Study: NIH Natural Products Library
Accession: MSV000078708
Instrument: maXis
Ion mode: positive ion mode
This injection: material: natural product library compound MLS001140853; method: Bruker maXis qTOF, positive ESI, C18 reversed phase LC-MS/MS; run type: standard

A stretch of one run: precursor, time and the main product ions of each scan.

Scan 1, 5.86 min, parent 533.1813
(233.1076, 100)
(340.9458, 85)
(382.4570, 83)
(410.8502, 80)
(531.3951, 80)
(484.3646, 76)
(356.8527, 74)
(341.3502, 72)
(431.1039, 72)
(432.5266, 69)
(475.2356, 67)
(134.9967, 65)
(312.8616, 65)
(402.1704, 59)
(402.3700, 59)
(484.1062, 59)
(217.1247, 57)
(292.0886, 56)
(291.1913, 50)
(531.2805, 43)
(329.2003, 41)
(150.0098, 39)

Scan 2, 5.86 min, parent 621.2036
(333.1701, 100)
(287.1636, 98)
(292.9975, 94)
(362.2420, 94)
(572.7563, 94)
(200.9018, 88)
(386.9894, 82)
(497.1465, 75)
(429.2998, 73)
(276.1578, 71)
(230.9369, 63)
(371.1872, 63)
(198.0514, 59)
(574.3865, 53)
(355.2754, 47)
(565.1367, 47)
(549.8173, 43)
(321.2036, 41)

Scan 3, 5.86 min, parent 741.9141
(380.1016, 100)
(380.1100, 63)
(561.1481, 61)
(563.1345, 47)
(360.6754, 40)
(337.1563, 38)
(420.3079, 38)
(279.2258, 35)
(361.1253, 34)
(630.1523, 32)
(739.4576, 32)
(309.0753, 31)
(294.9290, 29)
(295.1614, 28)
(334.0935, 28)
(291.0724, 27)
(544.0594, 27)
(337.9608, 26)
(381.1028, 26)
(526.8626, 26)
(528.7923, 26)
(561.1033, 26)

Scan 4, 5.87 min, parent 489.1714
(383.1584, 100)
(198.8423, 80)
(187.1394, 66)
(402.1789, 62)
(338.0783, 58)
(131.0030, 55)
(419.0851, 55)
(444.1319, 55)
(155.9598, 50)
(204.9649, 50)
(219.1003, 50)
(464.4679, 50)
(401.1678, 45)
(405.1620, 43)
(250.0705, 42)
(465.1201, 42)
(215.1615, 41)
(363.1331, 41)
(426.1472, 41)
(362.1628, 39)
(264.9007, 38)
(305.0432, 37)

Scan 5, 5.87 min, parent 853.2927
(355.0544, 100)
(410.1732, 87)
(437.4544, 87)
(562.0944, 78)
(830.6942, 73)
(158.9643, 70)
(561.3207, 63)
(174.9402, 60)
(299.0728, 59)
(632.2682, 59)
(851.6654, 59)
(555.0948, 57)
(310.1115, 56)
(814.2155, 56)
(649.0790, 52)
(815.2665, 51)
(483.8922, 49)
(655.2801, 49)
(774.8683, 49)
(808.0256, 49)
(332.9561, 48)
(295.0216, 44)

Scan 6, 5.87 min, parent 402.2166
(283.2609, 100)
(227.7722, 26)
(337.1311, 25)
(119.0772, 23)
(224.1164, 22)
(283.2079, 22)
(325.0644, 20)
(390.2936, 20)
(125.0914, 18)
(303.1031, 18)
(367.0692, 16)
(277.0519, 15)
(192.9423, 13)
(360.2072, 13)
(285.9308, 12)
(206.8413, 11)
(339.6758, 10)
(284.3445, 10)
(223.9972, 5)

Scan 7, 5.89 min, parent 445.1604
(140.9674, 100)
(272.8733, 96)
(192.0088, 91)
(199.0975, 85)
(173.0775, 79)
(311.9856, 75)
(368.2595, 75)
(315.1611, 74)
(210.9546, 72)
(403.1409, 70)
(259.0182, 66)
(383.1656, 66)
(437.1958, 66)
(228.9690, 64)
(334.1334, 60)
(345.1814, 60)
(428.1706, 59)
(442.8027, 57)
(133.0841, 55)
(182.0232, 53)
(401.1891, 49)
(328.1105, 43)

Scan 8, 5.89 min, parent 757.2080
(507.2801, 100)
(283.9717, 85)
(303.1408, 76)
(512.2547, 73)
(288.9235, 72)
(451.7854, 71)
(273.0476, 68)
(701.3135, 68)
(543.0616, 65)
(582.7548, 63)
(717.3057, 63)
(484.0754, 60)
(331.1713, 59)
(376.2545, 57)
(407.7818, 57)
(310.0585, 56)
(520.0593, 56)
(129.1031, 53)
(455.0530, 53)
(525.2054, 53)
(289.0453, 51)
(420.8711, 51)

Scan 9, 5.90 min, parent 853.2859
(617.3674, 100)
(369.1385, 94)
(480.1292, 90)
(589.7811, 90)
(376.1580, 87)
(489.1421, 87)
(107.9682, 85)
(176.0421, 83)
(427.2526, 83)
(823.7437, 83)
(296.1607, 81)
(768.1780, 79)
(421.3327, 75)
(568.1831, 75)
(717.0126, 75)
(218.9321, 71)
(241.9384, 71)
(289.1400, 71)
(381.0880, 71)
(531.1519, 71)
(174.9400, 69)
(680.9800, 69)

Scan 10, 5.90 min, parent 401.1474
(185.0513, 100)
(285.0594, 84)
(267.0492, 81)
(282.2738, 77)
(367.0573, 77)
(154.0466, 75)
(266.0548, 74)
(105.9141, 70)
(277.0548, 67)
(290.8245, 67)
(265.0364, 65)
(296.2909, 64)
(284.2716, 62)
(399.1664, 61)
(182.0420, 59)
(251.0247, 59)
(350.0798, 59)
(127.8825, 58)
(313.0200, 57)
(343.0953, 57)
(360.0884, 57)
(119.0748, 55)

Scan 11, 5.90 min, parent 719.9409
(241.0835, 100)
(269.0802, 99)
(270.0842, 35)
(340.1170, 19)
(242.0906, 17)
(371.1560, 8)
(156.0399, 8)
(339.2023, 8)
(341.1161, 8)
(269.1163, 7)
(317.1713, 6)
(155.0437, 6)
(128.0671, 6)
(376.8415, 6)
(151.8681, 6)
(482.8107, 6)
(119.0727, 5)
(134.0871, 5)
(677.4482, 5)
(209.0712, 5)
(215.9649, 5)
(389.1301, 5)

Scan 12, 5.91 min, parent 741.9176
(561.1364, 100)
(334.1019, 64)
(380.1108, 61)
(309.0692, 51)
(515.1373, 38)
(291.0630, 35)
(527.2098, 28)
(563.1395, 28)
(564.1313, 27)
(361.1274, 26)
(379.1091, 23)
(382.1187, 23)
(475.2181, 23)
(413.4078, 22)
(460.8028, 22)
(562.1440, 22)
(348.1832, 22)
(531.6382, 22)
(175.1375, 21)
(186.0164, 21)
(290.0782, 21)
(179.1161, 20)

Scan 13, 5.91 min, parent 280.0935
(150.0917, 100)
(224.1263, 82)
(195.0854, 33)
(194.0782, 29)
(225.1260, 17)
(209.0968, 13)
(111.0862, 11)
(226.1315, 11)
(167.0877, 10)
(108.0772, 9)
(164.1013, 9)
(109.0630, 9)
(107.0889, 9)
(109.0836, 9)
(107.0601, 9)
(156.0066, 9)
(153.0722, 8)
(109.0972, 8)
(109.1148, 8)
(127.0375, 8)
(152.0667, 8)
(147.0406, 8)

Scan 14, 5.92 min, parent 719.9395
(241.0849, 100)
(269.0787, 77)
(270.0813, 26)
(340.1151, 25)
(154.0382, 17)
(242.0871, 13)
(407.1812, 11)
(107.9619, 8)
(155.0410, 7)
(268.2699, 7)
(112.9061, 7)
(258.2849, 7)
(341.1249, 7)
(408.1752, 7)
(269.1410, 7)
(154.1897, 6)
(200.0432, 6)
(717.4594, 6)
(420.2379, 6)
(452.8261, 6)
(237.8351, 6)
(542.8569, 6)

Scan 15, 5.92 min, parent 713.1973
(215.0851, 100)
(460.3623, 100)
(229.1344, 94)
(493.0537, 94)
(214.1142, 89)
(253.8578, 89)
(157.9492, 87)
(391.1660, 85)
(169.0823, 83)
(389.1335, 83)
(423.1767, 81)
(479.2437, 80)
(505.8326, 78)
(357.1342, 76)
(473.1631, 76)
(240.9206, 74)
(343.1281, 74)
(507.2795, 74)
(171.0914, 72)
(201.1018, 72)
(243.1159, 72)
(351.9028, 70)

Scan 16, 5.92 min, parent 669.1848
(111.0443, 100)
(423.1685, 93)
(549.2426, 93)
(517.6608, 92)
(665.2409, 88)
(419.2389, 87)
(423.0579, 83)
(443.2630, 83)
(444.0133, 82)
(253.1037, 78)
(273.1492, 77)
(598.3960, 77)
(638.1306, 73)
(665.4257, 72)
(200.0983, 68)
(332.1713, 68)
(155.0708, 67)
(247.0981, 67)
(368.1864, 67)
(435.2290, 67)
(463.2408, 67)
(653.5829, 65)

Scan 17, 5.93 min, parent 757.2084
(371.1665, 100)
(407.1778, 89)
(408.1859, 60)
(373.0488, 40)
(688.3959, 40)
(230.1086, 39)
(386.9305, 39)
(414.8614, 33)
(456.8927, 33)
(753.5080, 33)
(208.8033, 33)
(243.9359, 33)
(278.8862, 31)
(445.2682, 31)
(458.7537, 31)
(642.0734, 31)
(729.3219, 31)
(357.1681, 30)
(219.1086, 29)
(372.1613, 29)
(229.0561, 29)
(331.2433, 29)

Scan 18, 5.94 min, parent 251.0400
(133.0631, 100)
(105.0707, 62)
(185.9296, 44)
(106.0740, 38)
(103.0533, 36)
(137.9542, 34)
(211.1224, 34)
(220.0615, 31)
(205.0986, 30)
(233.0620, 30)
(188.1753, 29)
(134.0617, 28)
(193.0804, 26)
(119.0814, 25)
(129.0488, 6)

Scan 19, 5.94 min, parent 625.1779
(287.1509, 100)
(243.1162, 90)
(407.1831, 84)
(474.7541, 75)
(215.0924, 71)
(257.1350, 71)
(554.3301, 65)
(147.1615, 63)
(185.0771, 60)
(343.8737, 60)
(347.1738, 60)
(419.2354, 59)
(199.0905, 58)
(186.0870, 57)
(374.0726, 54)
(436.9712, 53)
(362.2419, 51)
(372.8610, 51)
(424.5049, 51)
(586.1616, 51)
(156.0719, 49)
(178.0123, 49)

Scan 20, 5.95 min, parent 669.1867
(407.1738, 100)
(301.0998, 72)
(105.0719, 68)
(424.1564, 68)
(330.7694, 65)
(514.4329, 65)
(97.1030, 64)
(213.1109, 64)
(122.0711, 60)
(142.0637, 60)
(200.0901, 60)
(621.0622, 58)
(665.9607, 57)
(127.0331, 56)
(288.9134, 56)
(246.1108, 53)
(260.1502, 51)
(556.0793, 51)
(174.9084, 50)
(195.1046, 49)
(597.3165, 47)
(385.1631, 46)

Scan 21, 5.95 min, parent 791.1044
(407.1813, 100)
(408.1813, 31)
(407.2220, 11)
(409.1882, 11)
(406.7897, 8)
(257.8025, 8)
(144.0156, 8)
(311.3180, 8)
(311.6623, 7)
(327.2027, 7)
(371.1704, 7)
(612.7177, 6)
(337.2331, 6)
(407.2487, 6)
(433.2098, 6)
(403.1849, 6)
(749.3571, 6)
(132.9441, 5)
(410.9834, 5)
(341.2067, 5)
(560.8157, 5)
(506.8320, 5)

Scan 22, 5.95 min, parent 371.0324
(283.2573, 100)
(173.1021, 54)
(315.1117, 49)
(160.9729, 42)
(107.0437, 40)
(144.0896, 37)
(268.2540, 37)
(282.2772, 37)
(313.1644, 33)
(220.9304, 32)
(369.3259, 26)
(157.1026, 25)
(217.1013, 15)
(146.1781, 11)
(368.3283, 5)

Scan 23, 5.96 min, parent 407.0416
(171.1173, 100)
(195.0991, 54)
(208.0652, 52)
(376.2702, 52)
(105.0699, 51)
(291.0284, 51)
(322.8217, 51)
(276.1150, 47)
(342.2260, 47)
(149.0945, 45)
(141.0691, 44)
(169.0387, 44)
(107.0788, 43)
(145.0997, 43)
(405.2612, 42)
(155.0017, 41)
(369.3529, 41)
(146.1012, 40)
(214.9250, 40)
(405.1617, 39)
(135.0777, 37)
(306.0415, 35)

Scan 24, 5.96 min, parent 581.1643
(215.0864, 100)
(139.0740, 83)
(126.0660, 75)
(230.1211, 73)
(357.1480, 73)
(155.0736, 70)
(520.0097, 70)
(156.0755, 69)
(200.0986, 68)
(576.2916, 68)
(127.0301, 66)
(163.0681, 66)
(398.3202, 66)
(220.9335, 65)
(138.0244, 62)
(332.1733, 62)
(489.0851, 62)
(171.0657, 61)
(381.8930, 61)
(232.0834, 59)
(347.1517, 59)
(407.1921, 59)

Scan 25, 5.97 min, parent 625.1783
(287.1388, 100)
(127.0377, 98)
(110.0317, 96)
(381.1466, 92)
(320.9648, 91)
(510.2299, 89)
(549.2483, 89)
(445.1515, 87)
(601.1414, 87)
(359.8784, 85)
(199.0976, 83)
(287.1705, 83)
(343.1435, 83)
(371.1594, 81)
(419.2153, 77)
(584.3177, 77)
(621.6578, 77)
(183.1044, 68)
(357.1801, 68)
(202.0941, 66)
(273.1234, 66)
(310.8899, 62)

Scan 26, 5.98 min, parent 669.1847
(371.1644, 100)
(449.7531, 53)
(581.3482, 53)
(379.1635, 51)
(369.1349, 50)
(541.1176, 50)
(372.1657, 46)
(420.2143, 46)
(447.2873, 46)
(480.2778, 46)
(357.1312, 44)
(372.1730, 44)
(638.1771, 41)
(283.2613, 40)
(418.8730, 40)
(347.9272, 38)
(581.8234, 37)
(226.7759, 36)
(407.1955, 36)
(191.1026, 34)
(374.8161, 34)
(613.7827, 33)

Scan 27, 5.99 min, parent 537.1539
(241.0882, 100)
(199.0916, 83)
(127.0364, 81)
(191.0197, 61)
(369.1610, 56)
(391.4653, 56)
(169.0823, 54)
(377.8231, 54)
(195.0793, 52)
(492.0378, 52)
(141.0586, 51)
(301.0890, 51)
(505.3359, 51)
(155.0609, 47)
(237.9702, 47)
(273.1460, 47)
(298.1434, 47)
(371.1321, 47)
(121.0615, 46)
(215.0851, 46)
(228.1293, 46)
(523.3137, 45)

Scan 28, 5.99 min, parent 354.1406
(109.0989, 100)
(154.1196, 79)
(136.1102, 78)
(200.1253, 72)
(140.1249, 61)
(312.2630, 53)
(294.2351, 52)
(165.0880, 47)
(153.1313, 43)
(307.1387, 43)
(164.1038, 41)
(115.0373, 39)
(241.9969, 38)
(137.0925, 37)
(140.1037, 36)
(126.1462, 35)
(133.0587, 35)
(178.1183, 35)
(183.0960, 35)
(307.9555, 35)
(101.0191, 34)
(119.0790, 33)

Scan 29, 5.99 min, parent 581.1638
(155.0683, 100)
(243.1190, 64)
(578.3709, 45)
(127.0337, 44)
(231.0667, 42)
(198.1155, 36)
(445.1507, 34)
(199.1029, 33)
(557.6473, 33)
(358.1430, 32)
(494.0840, 32)
(331.1781, 31)
(386.0889, 31)
(142.0585, 30)
(510.2740, 30)
(171.0654, 30)
(422.3051, 30)
(133.0908, 29)
(166.2115, 28)
(428.2936, 28)
(469.2230, 27)
(398.3195, 25)

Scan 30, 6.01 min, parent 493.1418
(419.1741, 100)
(155.0717, 53)
(171.0688, 42)
(140.0634, 36)
(143.0828, 34)
(381.2036, 33)
(258.9791, 32)
(365.1321, 32)
(147.0453, 31)
(210.0358, 30)
(129.0598, 29)
(334.0998, 29)
(420.1741, 29)
(421.2156, 29)
(127.0373, 28)
(351.1336, 28)
(117.0202, 27)
(421.2498, 27)
(491.1959, 26)
(304.0035, 25)
(287.1594, 25)
(183.1065, 24)

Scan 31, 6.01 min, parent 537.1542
(199.0961, 100)
(241.0856, 84)
(148.9217, 59)
(162.0753, 58)
(419.1935, 54)
(273.0995, 48)
(363.0786, 47)
(388.8307, 46)
(535.3237, 46)
(371.1631, 43)
(185.0724, 39)
(491.3133, 38)
(171.0599, 37)
(272.1235, 37)
(288.1451, 37)
(371.1286, 36)
(405.1564, 35)
(157.0048, 34)
(200.9745, 31)
(287.1459, 31)
(290.1351, 31)
(438.0399, 31)

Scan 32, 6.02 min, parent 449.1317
(377.6678, 100)
(405.1601, 96)
(379.2863, 87)
(313.7203, 81)
(144.9362, 79)
(383.1593, 79)
(365.1446, 73)
(420.1843, 69)
(211.0061, 67)
(401.1673, 67)
(246.0945, 66)
(270.9232, 66)
(357.1300, 66)
(383.1023, 64)
(387.1136, 63)
(216.9394, 61)
(437.1914, 60)
(112.0468, 58)
(295.0238, 57)
(337.1595, 57)
(339.2564, 54)
(369.1303, 54)

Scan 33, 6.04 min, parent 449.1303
(405.1687, 100)
(419.1747, 82)
(187.0713, 75)
(365.1536, 70)
(322.0749, 64)
(199.1033, 62)
(426.1307, 62)
(258.9897, 59)
(286.9919, 59)
(383.1360, 55)
(183.0479, 54)
(276.9988, 54)
(375.2363, 51)
(379.9741, 51)
(387.1556, 51)
(202.0319, 50)
(203.0460, 49)
(259.0185, 47)
(303.3629, 47)
(383.1816, 47)
(270.9864, 46)
(405.2781, 46)

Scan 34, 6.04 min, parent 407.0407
(405.2564, 100)
(133.0643, 81)
(405.3422, 38)
(273.0183, 37)
(135.1147, 36)
(232.1334, 30)
(293.1375, 19)
(257.2661, 16)
(287.1841, 16)
(234.8950, 14)
(308.2321, 13)
(209.7540, 6)

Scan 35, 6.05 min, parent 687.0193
(602.2011, 100)
(309.0783, 26)
(603.2103, 24)
(515.1371, 23)
(371.1546, 22)
(357.1472, 22)
(386.9310, 21)
(493.1388, 19)
(380.1019, 19)
(563.1482, 19)
(458.7889, 18)
(602.6993, 18)
(128.9540, 18)
(518.1416, 18)
(561.1516, 18)
(501.0375, 17)
(370.0687, 17)
(240.2296, 16)
(562.1290, 16)
(605.1841, 16)
(313.8378, 16)
(334.1081, 15)

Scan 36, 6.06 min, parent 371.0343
(112.1106, 100)
(266.0587, 82)
(337.8153, 77)
(159.1111, 74)
(208.0685, 72)
(368.2527, 72)
(127.8468, 69)
(125.0915, 68)
(142.1542, 66)
(145.0952, 66)
(123.0122, 65)
(135.0826, 65)
(283.9926, 60)
(308.0684, 60)
(290.8524, 57)
(324.3153, 57)
(192.9426, 55)
(202.1796, 51)
(319.3095, 48)
(283.2685, 46)
(124.1095, 42)
(227.0972, 42)

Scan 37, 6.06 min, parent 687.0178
(602.1977, 100)
(380.1072, 74)
(604.2029, 55)
(603.2148, 53)
(561.1339, 48)
(372.1645, 40)
(362.0913, 39)
(371.1651, 39)
(128.9564, 25)
(620.4041, 25)
(515.1237, 24)
(587.4695, 23)
(192.2106, 22)
(339.7569, 22)
(257.0941, 22)
(315.1866, 21)
(355.1487, 21)
(334.1110, 20)
(295.0835, 20)
(358.1502, 20)
(456.1120, 20)
(264.0789, 19)

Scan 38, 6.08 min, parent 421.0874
(321.1477, 100)
(221.0534, 75)
(146.9827, 60)
(141.0762, 59)
(304.1919, 40)
(363.2087, 40)
(150.0586, 39)
(279.1427, 37)
(138.9989, 35)
(396.2612, 35)
(323.2224, 34)
(358.1663, 34)
(203.0544, 31)
(146.8141, 31)
(283.7908, 31)
(419.1863, 30)
(273.0206, 29)
(271.1665, 27)
(355.1480, 27)
(222.0620, 27)
(236.9922, 27)
(365.0203, 25)

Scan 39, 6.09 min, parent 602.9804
(380.1101, 100)
(561.1392, 57)
(309.0722, 48)
(241.0883, 33)
(271.7010, 33)
(372.8535, 33)
(381.1081, 30)
(311.1988, 29)
(334.1007, 27)
(371.1852, 27)
(489.6531, 27)
(371.1605, 25)
(381.1427, 25)
(563.1337, 25)
(558.0949, 23)
(362.0793, 22)
(365.1332, 22)
(194.0885, 21)
(600.3901, 20)
(264.0588, 20)
(562.1517, 19)
(564.1381, 19)

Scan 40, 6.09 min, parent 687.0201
(602.2080, 100)
(321.1432, 59)
(186.9515, 58)
(246.8953, 52)
(358.1512, 43)
(371.1653, 42)
(438.1038, 42)
(489.7500, 41)
(604.1962, 41)
(246.9954, 40)
(380.0981, 40)
(456.3194, 40)
(579.7752, 40)
(359.2331, 38)
(650.3824, 38)
(643.1644, 37)
(224.0596, 36)
(515.1327, 36)
(350.8849, 34)
(419.1833, 34)
(357.1540, 33)
(365.1381, 32)

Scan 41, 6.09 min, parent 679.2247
(357.1425, 100)
(371.1648, 87)
(320.8935, 79)
(365.1344, 69)
(132.9877, 65)
(321.1646, 63)
(472.2596, 63)
(331.1787, 58)
(359.2481, 58)
(373.1609, 56)
(393.1177, 52)
(453.2295, 51)
(492.8646, 51)
(356.1351, 49)
(421.2308, 49)
(658.6722, 49)
(188.0580, 48)
(270.9797, 48)
(353.7390, 46)
(424.8537, 45)
(549.1223, 45)
(591.3727, 41)

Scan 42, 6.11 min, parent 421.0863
(146.9772, 100)
(321.1380, 60)
(321.0935, 59)
(419.1777, 58)
(174.1251, 48)
(258.9834, 47)
(383.1465, 47)
(341.2330, 44)
(242.9091, 41)
(145.1022, 40)
(357.1390, 37)
(401.3851, 34)
(222.0623, 32)
(221.0518, 31)
(273.0119, 29)
(282.0636, 27)
(203.0461, 19)
(238.9267, 19)
(387.3581, 17)
(305.2902, 10)
(122.9116, 5)

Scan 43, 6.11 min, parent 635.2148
(610.9315, 100)
(420.1779, 95)
(357.1466, 87)
(566.1411, 71)
(585.0690, 68)
(371.1762, 63)
(596.2330, 63)
(162.9488, 61)
(511.1479, 59)
(150.9793, 57)
(163.0708, 57)
(365.1350, 57)
(479.8596, 57)
(224.1403, 55)
(255.1731, 55)
(509.0936, 55)
(350.1772, 52)
(371.1494, 52)
(354.2075, 50)
(552.1025, 50)
(542.1306, 45)
(629.4390, 45)

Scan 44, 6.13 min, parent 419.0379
(151.0352, 100)
(372.9413, 55)
(146.9756, 52)
(114.1255, 43)
(416.3101, 43)
(271.1432, 40)
(333.0135, 40)
(398.2958, 40)
(283.2676, 35)
(290.2306, 35)
(371.2482, 34)
(203.0371, 32)
(154.8826, 5)

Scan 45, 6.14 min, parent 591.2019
(365.1219, 100)
(364.8829, 80)
(135.0243, 69)
(373.8990, 66)
(419.1984, 65)
(296.1605, 63)
(539.2461, 63)
(387.1770, 59)
(344.2130, 58)
(361.1628, 55)
(372.1768, 54)
(372.1500, 52)
(517.8010, 51)
(215.1173, 49)
(588.8578, 49)
(419.1658, 48)
(152.9738, 46)
(387.1339, 46)
(132.0939, 45)
(156.1409, 45)
(362.1128, 45)
(487.3122, 45)

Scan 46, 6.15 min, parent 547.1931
(132.9830, 100)
(259.1846, 92)
(486.2188, 88)
(532.7030, 86)
(358.1432, 82)
(493.1026, 78)
(170.0906, 76)
(419.1617, 74)
(153.0181, 68)
(388.8510, 68)
(223.9014, 60)
(193.0857, 56)
(474.0557, 48)
(487.3122, 44)
(383.0836, 42)
(220.9243, 32)
(136.1111, 24)

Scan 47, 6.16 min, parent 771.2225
(371.1507, 100)
(175.9627, 94)
(685.3568, 86)
(246.8543, 58)
(366.1386, 56)
(318.1607, 55)
(329.2541, 54)
(588.2976, 53)
(308.1687, 51)
(331.8414, 50)
(420.2259, 50)
(461.1871, 50)
(170.0958, 49)
(508.2888, 49)
(705.3298, 49)
(705.9272, 49)
(764.3208, 46)
(377.1388, 42)
(419.1902, 42)
(243.0633, 41)
(630.3866, 41)
(302.8392, 40)

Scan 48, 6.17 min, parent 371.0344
(100.1097, 100)
(142.1589, 66)
(310.3117, 35)
(176.9416, 33)
(145.0496, 31)
(135.1311, 28)
(155.1383, 28)
(189.0122, 28)
(143.1677, 27)
(144.9921, 27)
(274.0424, 26)
(164.1504, 25)
(202.1782, 24)
(240.2763, 24)
(95.0859, 23)
(142.1328, 23)
(121.0641, 23)
(109.1048, 21)
(120.1003, 20)
(107.0502, 20)
(285.0468, 20)
(285.1913, 19)

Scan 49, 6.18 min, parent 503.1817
(175.0405, 100)
(218.0912, 93)
(190.0150, 76)
(255.9689, 76)
(261.1181, 74)
(171.0244, 69)
(482.8732, 69)
(357.1544, 67)
(283.2585, 64)
(352.0087, 64)
(402.1694, 64)
(459.3184, 64)
(501.2879, 62)
(303.7275, 59)
(465.7906, 59)
(419.1679, 57)
(441.1803, 57)
(357.0529, 55)
(387.1861, 55)
(254.9890, 53)
(372.1589, 53)
(460.2573, 53)

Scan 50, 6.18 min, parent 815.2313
(797.0600, 100)
(199.0980, 95)
(375.1483, 83)
(375.2022, 77)
(270.9705, 75)
(392.1956, 75)
(553.2869, 73)
(563.8519, 73)
(273.1273, 72)
(220.9339, 70)
(226.9622, 70)
(287.1475, 68)
(441.8955, 68)
(487.0898, 68)
(470.9423, 67)
(627.1597, 67)
(382.8667, 65)
(402.4629, 65)
(497.0589, 65)
(371.1613, 63)
(355.0812, 62)
(729.3956, 62)

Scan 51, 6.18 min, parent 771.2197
(243.1230, 100)
(685.4037, 66)
(232.1004, 64)
(139.0695, 59)
(635.4460, 56)
(158.9650, 53)
(257.1460, 52)
(738.7236, 51)
(125.0648, 50)
(371.1675, 50)
(270.9606, 49)
(437.1928, 49)
(463.2512, 49)
(769.1346, 48)
(107.9706, 47)
(271.1607, 47)
(395.8184, 47)
(610.3616, 47)
(544.9246, 46)
(181.9512, 44)
(275.8940, 43)
(365.1580, 43)

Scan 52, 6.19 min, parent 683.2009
(371.1663, 100)
(331.1596, 87)
(385.1953, 79)
(227.2502, 78)
(359.1470, 78)
(171.0582, 76)
(347.1747, 76)
(145.1048, 69)
(169.0752, 69)
(220.9339, 66)
(256.9027, 66)
(314.8546, 66)
(435.2173, 66)
(679.9492, 66)
(681.4647, 63)
(468.0701, 58)
(287.1408, 57)
(392.2114, 57)
(210.0831, 55)
(217.0842, 55)
(578.3348, 55)
(679.4548, 55)

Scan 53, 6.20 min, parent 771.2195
(372.1667, 100)
(371.1553, 89)
(754.3146, 78)
(685.3627, 71)
(219.1065, 70)
(155.0690, 68)
(686.3533, 68)
(323.7888, 67)
(507.2637, 67)
(303.1487, 66)
(509.3009, 66)
(199.0925, 64)
(315.0914, 63)
(226.9503, 62)
(391.1971, 60)
(287.1611, 58)
(376.2132, 55)
(674.7436, 55)
(700.4041, 55)
(767.4468, 55)
(126.9819, 53)
(374.8863, 53)

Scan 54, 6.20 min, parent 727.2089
(399.1836, 100)
(723.2906, 69)
(642.3552, 65)
(641.3483, 62)
(272.0331, 59)
(260.1157, 56)
(470.2473, 56)
(156.0794, 54)
(228.1333, 53)
(644.4285, 53)
(301.1559, 51)
(579.9923, 51)
(199.0921, 47)
(158.0224, 46)
(390.2156, 44)
(481.6671, 44)
(499.1469, 44)
(685.9102, 44)
(224.1227, 43)
(242.0908, 43)
(302.1688, 41)
(510.1322, 41)

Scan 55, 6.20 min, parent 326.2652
(186.2213, 100)
(184.2027, 29)
(310.1226, 29)
(153.0014, 22)
(134.8815, 20)
(264.0467, 20)
(323.1480, 17)
(233.0658, 16)
(101.9502, 13)
(129.1147, 10)
(188.2168, 8)
(324.2007, 8)
(238.0387, 7)
(188.7742, 6)
(194.9495, 5)

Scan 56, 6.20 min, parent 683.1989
(679.4481, 100)
(597.3197, 81)
(245.1071, 65)
(357.1320, 64)
(357.1621, 64)
(372.1685, 61)
(183.1022, 59)
(197.9735, 59)
(435.2267, 59)
(598.3288, 59)
(260.1253, 57)
(371.1624, 55)
(244.1235, 54)
(315.1691, 54)
(391.1953, 53)
(425.1214, 53)
(552.2296, 53)
(557.3066, 51)
(155.0690, 50)
(349.2807, 50)
(321.3223, 49)
(329.2373, 49)

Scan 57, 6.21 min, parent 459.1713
(319.1141, 100)
(277.2280, 96)
(424.2683, 90)
(373.1657, 87)
(400.2431, 85)
(223.0629, 81)
(247.1274, 79)
(341.3585, 79)
(371.1386, 77)
(149.0197, 73)
(183.0779, 71)
(347.1896, 71)
(401.1385, 67)
(438.1631, 67)
(268.9594, 65)
(159.9170, 62)
(327.1964, 52)
(379.1063, 52)
(338.2033, 44)
(158.0599, 33)
(345.2084, 33)
(372.1629, 33)

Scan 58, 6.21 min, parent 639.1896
(357.1396, 100)
(375.1908, 100)
(371.1633, 97)
(155.0673, 75)
(257.1230, 73)
(287.1375, 73)
(268.1179, 68)
(365.2000, 67)
(123.8902, 65)
(139.0766, 63)
(245.0884, 63)
(387.2019, 63)
(157.1804, 62)
(372.1703, 62)
(461.0820, 62)
(199.0925, 57)
(283.2586, 57)
(301.1317, 57)
(163.1041, 56)
(227.9469, 54)
(217.0696, 52)
(112.0833, 51)

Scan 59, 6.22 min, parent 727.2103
(641.3528, 100)
(479.2481, 76)
(508.2626, 55)
(287.1427, 53)
(227.1207, 47)
(214.1214, 45)
(112.0535, 43)
(552.6165, 41)
(375.1822, 40)
(263.1071, 37)
(380.0555, 35)
(503.3522, 34)
(199.0926, 33)
(372.1685, 33)
(185.9758, 32)
(271.1537, 31)
(371.1568, 31)
(606.0557, 31)
(112.0303, 31)
(156.0816, 31)
(186.0844, 31)
(265.1824, 31)

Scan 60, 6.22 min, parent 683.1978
(597.3201, 100)
(419.2321, 48)
(598.3188, 42)
(435.2149, 33)
(171.0552, 33)
(371.1621, 33)
(303.1381, 31)
(648.8606, 31)
(259.1100, 30)
(140.0804, 30)
(520.3093, 30)
(163.0732, 29)
(332.1797, 28)
(335.1312, 28)
(629.5981, 28)
(188.1481, 27)
(243.1219, 27)
(362.9091, 27)
(372.1664, 27)
(461.2903, 27)
(183.1098, 27)
(245.0972, 27)

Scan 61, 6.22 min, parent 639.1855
(554.3397, 100)
(243.1228, 97)
(607.9779, 95)
(315.1848, 93)
(398.1811, 83)
(513.2814, 83)
(218.0761, 81)
(311.1391, 81)
(365.1970, 79)
(372.1889, 79)
(225.1185, 78)
(303.1410, 78)
(155.0636, 74)
(214.1175, 71)
(357.1613, 71)
(534.3312, 71)
(184.1077, 69)
(225.0110, 69)
(258.1414, 69)
(199.0949, 67)
(287.1458, 67)
(439.1500, 66)

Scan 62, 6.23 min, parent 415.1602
(368.0153, 100)
(413.2138, 96)
(368.8672, 94)
(175.1112, 88)
(371.1682, 85)
(149.0509, 79)
(326.2639, 79)
(142.9381, 75)
(282.0165, 73)
(132.0941, 65)
(285.0529, 65)
(267.8175, 52)
(373.1750, 29)
(122.0162, 25)

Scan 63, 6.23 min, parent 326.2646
(178.0602, 100)
(227.0338, 98)
(159.1373, 85)
(186.2218, 85)
(298.2462, 84)
(184.2049, 82)
(187.2210, 82)
(111.0718, 80)
(299.0141, 76)
(156.1710, 69)
(175.1139, 67)
(247.2425, 65)
(204.8850, 62)
